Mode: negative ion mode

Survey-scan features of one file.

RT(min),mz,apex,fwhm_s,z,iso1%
19.28,406.710,2.0e1,13,-,-
19.28,507.595,1.8e1,9,-,-
19.28,585.554,1.8e1,7,-,-
19.28,395.679,1.3e1,9,-,-
19.30,309.773,2.4e1,6,-,-
19.30,454.657,1.8e1,6,-,-
19.30,410.689,1.2e1,8,-,-
19.32,299.784,3.2e1,8,-,-
19.32,442.682,2.4e1,7,-,-
19.32,398.695,2.3e1,9,-,-
19.34,217.821,2.0e1,11,-,-
19.35,527.682,2.6e1,8,-,-
19.35,143.891,2.1e1,6,-,-
19.37,447.661,2.4e1,12,-,-
19.37,163.886,1.9e1,6,-,-
19.39,727.479,1.7e1,7,-,-
19.39,539.711,9.8e0,8,-,-
19.40,314.772,1.7e1,9,-,-
19.40,273.779,1.7e1,10,-,-
